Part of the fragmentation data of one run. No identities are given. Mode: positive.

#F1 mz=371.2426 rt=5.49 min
121.0322 62
130.0790 43
141.0914 58
177.1719 49
178.1366 39
188.9824 78
275.1994 62
280.9124 51
297.1812 60
301.9073 35
303.0599 64
306.9248 54
314.0697 33
324.0482 43
347.1048 70
362.2235 68
366.1133 37
371.2417 999

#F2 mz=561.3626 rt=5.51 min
81.0676 22
82.0641 19
117.0821 32
149.0904 19
159.1145 38
275.1919 19
324.9251 22
351.2527 32
362.8319 19
365.1287 26
373.0755 22
413.2182 19
517.1950 42
535.1313 31
559.3203 22
559.3702 29
559.4095 24
561.3625 999

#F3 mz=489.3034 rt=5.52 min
125.0578 70
129.0474 64
130.9900 81
144.9738 81
220.0224 67
220.9070 78
236.9760 70
270.9232 84
297.1777 67
319.1740 64
376.0697 67
383.9428 95
391.0683 104
400.6837 76
403.1028 76
445.6928 70
487.2563 78
489.3022 999

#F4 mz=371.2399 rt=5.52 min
83.0404 390
132.9937 585
239.1083 609
272.0556 366
275.9959 853
314.8610 463
315.0883 439
331.0048 658
340.0927 292
342.0803 999
352.2906 561
359.1046 561
365.9271 585

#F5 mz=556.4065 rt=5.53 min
115.0775 113
117.0894 541
204.9082 118
218.0393 135
233.1775 218
270.0464 122
274.0687 118
291.1921 170
309.0364 113
350.2679 135
385.1664 131
428.4261 113
442.9601 153
463.0630 118
471.7549 131
475.1984 140
542.5197 140
556.4128 999

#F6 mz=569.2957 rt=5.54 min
167.0369 137
177.0915 123
241.0209 123
255.0373 119
267.0041 105
298.9206 164
318.1661 119
321.1719 105
337.0775 119
355.6632 114
371.9615 105
431.9501 119
461.9190 119
483.2248 999
484.2239 260
486.2370 105
567.2584 110
567.2942 150

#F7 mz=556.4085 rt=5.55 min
97.0638 169
113.0921 112
117.0865 241
173.1171 128
175.1334 169
177.1413 120
228.0199 180
233.1713 217
289.0139 169
394.9945 136
407.1609 120
410.1875 120
425.3185 132
433.1700 116
463.1300 120
536.5112 124
539.3842 169
556.4022 999

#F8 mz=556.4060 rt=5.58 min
101.0570 130
115.0733 190
117.0853 527
175.1382 426
233.1792 199
249.1605 139
308.2053 180
349.2760 139
401.2151 213
404.4915 148
466.1489 134
470.5202 143
477.0995 153
483.5475 139
517.1872 236
541.3945 157
553.3085 134
556.4070 999

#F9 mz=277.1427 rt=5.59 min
112.1129 59
211.0660 92
217.0340 89
217.1969 59
219.1328 85
219.8106 100
229.9960 100
235.0297 96
237.9944 107
241.0545 96
242.0030 44
262.0613 44
275.2759 133
277.1449 999

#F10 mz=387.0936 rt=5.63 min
84.9557 255
153.0215 361
159.0389 266
172.9412 319
177.0537 361
213.0161 276
222.0089 244
225.0577 276
227.0636 351
308.8200 244
313.0774 733
331.0813 999
341.0593 244
356.0945 914
359.1122 425
372.0645 563
374.1030 563
381.0012 276

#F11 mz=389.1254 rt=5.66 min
215.1429 60
227.0311 97
227.0553 125
230.9276 80
245.0016 63
285.0397 75
296.1771 63
299.1039 60
315.0779 63
316.1353 63
325.0666 63
325.2044 130
331.0889 130
356.0944 169
358.1051 77
360.0759 72
374.0855 171
389.1259 999

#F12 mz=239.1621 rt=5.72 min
93.0655 98
107.0850 81
112.1149 43
119.0863 76
135.0743 61
173.1153 40
181.1255 63
187.1501 63
193.1217 217
198.9887 43
209.1121 38
217.1252 63
220.1768 40
225.0437 33
239.1631 999

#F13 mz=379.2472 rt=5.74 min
85.0968 90
97.0604 50
127.0096 72
149.0553 65
172.9543 62
240.1762 62
243.1022 68
289.1573 81
299.1430 72
318.1295 103
342.0796 78
343.0817 50
352.0811 68
362.9929 53
363.1009 68
377.1322 75
377.2205 56
379.2490 999

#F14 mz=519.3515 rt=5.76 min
203.1220 97
207.1342 84
234.9217 112
243.9465 91
251.1233 91
268.1858 91
305.0654 134
318.1459 115
405.2101 109
428.0639 147
489.0189 87
498.4976 253
500.9510 112
507.4927 91
512.5139 109
517.2663 94
517.3454 97
519.3537 999

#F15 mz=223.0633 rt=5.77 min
104.0742 236
105.0300 150
165.1622 212
177.0486 165
190.0087 252
191.9863 134
198.9799 150
200.9624 291
205.1693 142
207.0262 330
208.0282 173
209.0133 315
210.0154 181
223.0651 999

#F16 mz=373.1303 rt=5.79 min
135.0366 91
183.0276 147
185.0326 123
271.0597 206
279.2355 123
280.0461 119
285.0844 139
286.0918 103
313.0707 91
315.0814 178
327.1024 178
328.0693 103
331.8260 190
341.0944 95
343.0797 654
344.0809 174
358.1140 103
373.1320 999

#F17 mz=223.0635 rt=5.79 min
93.0490 749
150.0220 610
154.0600 333
158.9945 693
174.9898 749
180.9777 999
190.9982 915
198.9832 999
207.0337 610
208.0281 638
208.1005 638
209.0075 555
210.0094 444
220.8819 333

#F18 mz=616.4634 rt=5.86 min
87.0803 98
115.0748 149
117.0891 354
118.0927 177
156.9672 111
175.1340 183
233.1713 215
245.9437 130
291.2167 183
309.9522 98
506.0786 123
527.7065 114
529.2278 120
555.1366 149
573.1548 117
589.7438 101
599.4374 585
616.4677 999

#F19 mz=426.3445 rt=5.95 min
117.0855 642
143.0958 107
167.1202 131
175.1317 488
233.1731 214
237.9531 135
272.1422 91
301.0325 99
301.0724 190
309.9783 159
329.0646 622
330.0712 999
331.0739 170
347.1696 99
356.9464 95
395.2065 166
409.3205 951
426.3426 206

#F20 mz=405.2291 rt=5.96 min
185.2373 108
211.9356 85
212.0333 82
276.0925 91
289.0350 136
291.1370 119
329.0703 108
332.0519 82
347.0722 374
357.0644 192
366.9828 82
373.0946 173
375.0142 93
375.0732 379
376.0734 93
389.0843 122
403.1365 110
405.2231 999

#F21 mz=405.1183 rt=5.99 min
75.0359 32
226.8837 27
251.1879 28
263.0847 34
332.0517 34
333.0633 63
338.2056 35
347.0787 194
357.0599 110
358.0776 30
360.0621 43
372.0882 47
375.0701 154
376.0764 63
387.2151 30
390.0742 46
390.1049 62
405.1209 999

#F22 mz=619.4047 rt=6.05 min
87.0401 26
199.1333 31
231.0643 29
259.1301 27
291.2287 31
315.0406 28
347.2441 29
365.2843 32
420.2162 33
433.0645 44
438.0454 27
439.0544 30
462.0269 33
471.2020 26
502.2111 28
525.2355 32
617.4656 64
619.4032 999

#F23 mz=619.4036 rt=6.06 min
127.0095 22
138.9949 19
227.1150 27
265.9675 22
396.9420 17
414.3201 20
479.3006 18
488.0217 16
521.4289 19
525.1883 21
531.5471 24
564.0792 19
571.5250 16
573.1581 19
598.7286 17
603.4030 33
617.3978 19
619.4047 999

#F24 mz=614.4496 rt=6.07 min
117.0863 856
152.0948 611
176.1384 489
190.9062 448
228.0922 652
233.1755 999
333.0786 428
347.2509 428
371.2238 550
486.1932 530
495.0575 611
495.2567 714
495.5032 428
501.1299 571
510.1378 754
521.1689 448
577.0763 469
605.0031 836

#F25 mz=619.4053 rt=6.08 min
118.0917 16
167.9361 16
346.8466 17
436.1659 14
437.1872 18
467.2137 16
468.8780 13
481.1206 16
492.5367 20
496.2068 14
524.0374 13
525.0675 18
539.9461 17
543.0891 22
573.1491 28
573.5655 14
611.2310 16
619.4046 999

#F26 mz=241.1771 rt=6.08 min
81.0272 999
135.0765 37
139.0585 80
142.0564 91
153.0890 371
154.0914 248
179.0060 86
180.9968 83
183.1378 274
195.1788 83
199.1841 100
207.0935 103
211.1324 57
219.0005 100
230.1209 88

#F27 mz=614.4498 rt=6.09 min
117.0923 198
161.1104 121
173.1190 129
175.1314 599
196.0048 138
233.1702 370
278.9657 185
291.2194 164
306.0192 129
404.9534 151
408.6807 129
436.0276 138
512.6758 142
527.2892 129
542.8747 125
560.9622 129
597.4144 159
614.4499 999

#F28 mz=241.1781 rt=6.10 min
81.0272 999
117.0735 33
139.0713 473
142.0573 247
143.0002 30
153.0869 229
168.1118 48
183.1340 80
241.1783 127

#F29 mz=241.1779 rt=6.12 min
80.9965 83
81.0262 999
99.0386 104
111.0719 56
139.0732 451
142.0605 222
153.0704 69
153.0896 115
154.0906 125
160.0701 51
168.1115 59
181.0793 53
183.1293 176
223.1208 51
226.0502 51
228.1099 64
235.0587 48

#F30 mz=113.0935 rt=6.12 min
93.0182 21
95.0826 226
111.0379 14
113.0938 999

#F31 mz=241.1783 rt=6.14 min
81.0276 999
97.0597 68
99.0380 148
109.0603 80
139.0700 163
140.0728 65
142.0570 204
153.0861 278
154.0936 98
183.1344 213
211.0808 68
225.0417 56
241.1762 207

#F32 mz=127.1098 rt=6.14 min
93.0675 115
95.0835 352
96.0855 56
97.0967 74
127.1098 999

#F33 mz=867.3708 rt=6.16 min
203.0227 31
275.1993 32
339.9204 36
375.1108 31
421.4415 33
437.1878 39
453.1698 999
454.1720 282
455.1684 112
499.1990 31
688.4022 31
831.2887 33
833.2547 34

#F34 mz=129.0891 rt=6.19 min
81.0644 67
87.0762 54
97.0609 285
98.0640 88
109.0418 63
111.0770 451
115.0049 63
118.0425 79
120.0224 58
129.0876 999

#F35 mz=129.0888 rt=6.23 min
79.0484 86
87.0770 123
97.0601 472
102.0293 127
111.0871 164
119.0123 123
119.0268 100
120.0211 54
129.0876 999

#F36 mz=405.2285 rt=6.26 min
98.9740 60
129.0576 69
131.0811 57
164.9183 57
206.9513 62
246.0901 57
247.1739 69
273.0881 85
276.2072 76
277.1321 106
284.1854 71
285.0937 124
336.1638 60
342.1557 64
358.1682 184
387.2257 69
403.1476 179
405.2288 999

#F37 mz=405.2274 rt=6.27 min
82.9409 87
135.0549 85
172.0766 80
178.0618 72
181.0553 114
199.0574 69
284.7471 80
308.1553 87
355.0820 148
357.1694 262
357.6718 119
358.1600 225
358.3934 90
358.6642 80
387.2086 154
403.1366 106
403.3195 82
405.2269 999

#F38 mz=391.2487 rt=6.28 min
162.0276 38
177.0244 45
191.0916 42
207.0818 46
222.0005 46
233.1107 48
245.0383 40
286.0026 40
296.0280 51
305.9037 37
317.0395 43
331.0727 37
341.0569 48
374.0950 59
374.2218 42
389.1266 406
389.2324 68
391.2472 999

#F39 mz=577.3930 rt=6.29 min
118.0903 77
138.0078 80
160.0843 83
175.0871 102
180.0920 93
227.1293 77
232.9256 96
233.1949 169
237.0198 77
278.0661 83
357.1952 80
397.0457 96
480.9284 89
487.1856 96
559.0792 80
559.3899 131
560.4055 96
577.3961 999

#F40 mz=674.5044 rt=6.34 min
115.0717 178
117.0905 999
175.1297 366
195.1041 161
233.1758 344
255.1291 233
269.1411 189
291.2203 261
349.2491 427
353.2750 189
407.3116 216
425.3321 216
430.9320 222
465.3435 205
580.6460 172
657.4760 355
658.4736 316
674.5142 938

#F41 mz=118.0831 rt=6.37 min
109.0190 119
118.0842 999

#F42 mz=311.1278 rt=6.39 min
81.0640 50
142.9371 192
203.1448 50
214.0668 100
219.1254 109
250.1557 171
263.0935 67
264.0029 100
283.0037 130
311.1303 999

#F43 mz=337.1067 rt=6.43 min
134.9928 54
135.1136 33
159.1173 59
184.1394 49
197.9909 35
218.1279 54
222.1494 57
245.0777 37
246.9834 37
250.9687 40
279.1279 40
279.9765 35
286.9539 37
289.1802 38
289.2122 33
290.9999 45
316.9648 35
337.1071 999

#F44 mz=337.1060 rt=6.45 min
125.0937 157
133.0824 93
167.0163 54
173.1115 118
181.1260 69
186.9847 113
254.1390 118
258.1881 93
269.9548 78
277.1620 108
279.9259 103
281.0161 225
284.2165 83
291.0015 88
319.2302 122
337.1074 999

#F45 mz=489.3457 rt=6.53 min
131.0823 482
146.0905 448
197.0513 431
281.1814 413
285.0980 465
301.1345 482
342.2185 517
359.2086 482
372.9273 500
378.8735 500
398.1831 465
413.9497 431
433.0702 534
471.2979 999
471.3485 517
472.3397 431
478.1352 448
487.2537 431

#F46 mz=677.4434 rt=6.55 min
133.0834 21
146.0963 24
184.9675 24
189.0310 24
234.1872 25
235.1612 25
455.0117 28
478.3810 27
495.8551 25
498.6993 29
531.8928 23
593.5230 31
609.8450 36
628.7579 24
657.5082 25
674.4911 31
675.4302 41
677.4464 999

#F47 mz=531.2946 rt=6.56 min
135.0783 74
145.1232 122
148.0575 91
160.0985 68
197.1496 85
234.1882 65
269.0051 68
279.0189 88
286.3368 68
356.1559 131
411.0347 97
438.7071 111
441.1355 62
443.2135 91
515.3489 97
528.3121 79
528.4031 116
531.2926 999

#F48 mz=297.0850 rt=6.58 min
207.0302 136
209.0158 123
217.1513 108
223.0259 90
225.0423 588
227.0252 224
229.0031 95
249.9912 84
259.2121 86
265.0229 168
267.0009 999
267.9998 304
268.9990 235
277.2031 77
281.0540 523
283.0299 626
284.0441 263
285.0269 179

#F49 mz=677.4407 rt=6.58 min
147.1128 27
157.0641 30
210.1464 29
224.0246 23
291.1722 22
369.2377 27
389.0212 26
394.9451 28
414.9529 32
430.1173 23
538.5195 24
543.9093 29
548.0185 24
627.4230 25
632.9797 24
674.5035 27
675.4066 27
677.4478 999

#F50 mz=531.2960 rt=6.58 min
99.0398 106
247.1292 155
282.1714 106
346.2381 130
374.2003 147
394.0578 106
407.1469 126
429.2912 106
437.0806 110
446.9839 130
455.8922 220
515.3608 110
521.0143 114
524.7946 106
526.0275 126
529.2618 114
529.7671 114
531.2980 999

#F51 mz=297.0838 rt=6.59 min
191.0022 93
209.0130 97
223.0270 117
225.0421 671
226.0467 158
227.0220 130
229.0060 168
248.9900 107
265.0226 122
266.9991 498
267.9957 104
268.9950 69
281.0518 420
282.0502 82
283.0305 999
284.0355 325
285.0284 146
297.0833 196

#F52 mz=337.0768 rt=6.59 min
183.9794 21
186.0276 30
193.2220 16
196.0388 17
206.9986 18
225.0408 30
226.0497 23
227.0423 30
228.0224 20
265.9700 14
266.9500 14
267.1624 18
299.0594 21
300.0334 13
301.0744 23
320.1649 16
335.0665 34
337.0772 999

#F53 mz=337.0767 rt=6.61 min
137.0571 30
188.0220 20
189.0286 18
196.0266 25
223.0512 16
225.0417 26
225.0757 19
226.0454 17
243.0270 22
245.0607 16
248.9843 17
263.0052 33
287.0249 20
293.1121 16
299.0613 37
300.0674 33
335.0652 18
337.0762 999

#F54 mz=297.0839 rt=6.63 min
89.0548 160
158.9236 160
171.0082 160
184.0964 170
221.0153 185
225.0395 380
226.0031 245
227.0244 255
228.9960 205
229.0260 170
250.2967 175
265.0243 360
267.0010 779
268.9718 175
281.0566 465
283.0309 999
284.0291 380
297.0804 260

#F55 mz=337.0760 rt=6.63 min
130.9983 34
151.1043 52
167.1017 47
194.9683 39
195.0314 42
210.2568 41
220.9460 49
223.0637 29
225.0684 54
228.0398 44
262.0227 33
281.0150 36
281.0512 29
291.1536 36
320.0733 41
328.9315 55
335.2182 46
337.0766 999

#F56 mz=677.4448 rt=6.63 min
105.0621 70
138.0631 70
179.1038 60
220.1489 73
225.0187 88
248.1528 63
250.8758 60
273.0986 60
278.1023 60
291.2142 108
298.1744 60
331.1930 60
353.9990 65
408.1935 63
560.5145 75
564.9171 70
675.3571 65
677.4410 999

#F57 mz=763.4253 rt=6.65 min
125.0928 46
281.0492 51
311.1217 69
337.0652 48
340.0792 53
390.7123 53
467.1526 48
469.2085 83
506.9925 65
535.2797 72
544.3735 51
549.1859 85
670.4171 49
678.0875 56
702.1443 55
761.2428 67
761.3217 63
763.4240 999

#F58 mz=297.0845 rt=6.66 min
81.0279 999
113.0584 536
131.0596 731
144.0668 560
159.1143 536
173.1327 463
180.9675 560
213.0038 341
224.0317 536
225.0438 804
226.0451 439
227.0562 390
228.9932 463
250.9399 512
266.2037 877
267.1307 390
281.0557 536
283.0362 414

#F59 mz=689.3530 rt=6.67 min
129.0701 52
171.1157 77
233.1960 50
281.2099 81
323.1679 54
339.0737 79
378.1984 84
393.1365 59
450.3596 50
465.2192 235
488.3237 54
580.2510 56
596.0962 68
597.8237 59
603.1646 61
686.3396 70
686.4064 59
689.3573 999

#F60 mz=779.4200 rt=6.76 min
105.0674 133
243.9463 159
291.1950 97
301.0692 108
308.1759 108
352.9100 101
368.9409 101
462.1052 151
560.3223 112
651.0128 112
654.9721 115
693.3463 639
693.9870 137
694.3422 325
695.3350 166
762.3993 112
777.4050 278
779.4162 999

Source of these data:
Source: Citrus sinensis
MS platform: maXis 4G
Sample: extract: ethanol (100%); material: leaf
Title: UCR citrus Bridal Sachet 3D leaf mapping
